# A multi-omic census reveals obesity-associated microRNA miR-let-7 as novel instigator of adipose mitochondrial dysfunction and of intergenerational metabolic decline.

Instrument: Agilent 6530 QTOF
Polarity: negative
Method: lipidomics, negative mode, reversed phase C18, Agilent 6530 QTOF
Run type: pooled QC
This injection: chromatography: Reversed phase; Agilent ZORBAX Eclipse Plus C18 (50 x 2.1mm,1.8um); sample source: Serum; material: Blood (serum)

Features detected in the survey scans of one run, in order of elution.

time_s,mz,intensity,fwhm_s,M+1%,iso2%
596,179.0592,8.1e2,6,-,-
596,195.0864,5.5e2,3,-,-
596,195.9922,4.9e2,6,-,-
596,1031.0054,4.8e2,6,-,-
596,223.1811,9.4e2,16,-,-
596,467.3017,5.4e2,15,-,-
596,961.0333,4.6e2,11,-,-
597,297.0837,1.0e3,39,-,-
597,159.0796,9.4e2,6,-,-
597,291.2014,8.2e2,12,-,-
597,269.2467,6.1e2,7,-,-
597,203.1034,5.2e2,9,-,-
597,663.0197,4.9e2,3,-,-
597,156.0285,4.7e2,8,-,-
597,483.1378,6.8e2,4,-,-
597,160.0566,6.6e2,5,-,-
597,225.9966,6.3e2,25,-,-
597,325.1816,6.1e2,4,-,-
597,352.2094,5.7e2,12,-,-
597,547.0091,4.7e2,16,-,-
597,842.9690,4.5e2,4,-,-
598,113.0727,1.4e3,25,-,-
598,219.0057,8.9e2,8,-,-
598,353.2021,8.9e2,8,-,-
598,225.0177,8.9e2,3,-,-
598,724.9961,6.9e2,12,-,-
598,375.1812,6.1e2,7,-,-
598,128.0360,5.3e2,4,-,-
598,430.1597,4.7e2,15,-,-
598,908.9939,4.6e2,12,-,-
598,792.9874,4.5e2,5,-,-
598,551.2105,4.3e2,4,-,-
598,928.8323,4.1e2,5,-,-
598,981.3867,4.1e2,3,-,-
598,197.0482,1.3e3,11,-,-
598,567.0102,1.0e3,72,-,-
598,256.2364,1.0e3,13,-,-
598,523.0034,9.2e2,10,-,-
598,307.0293,8.9e2,15,-,-
598,375.1762,6.9e2,3,-,-
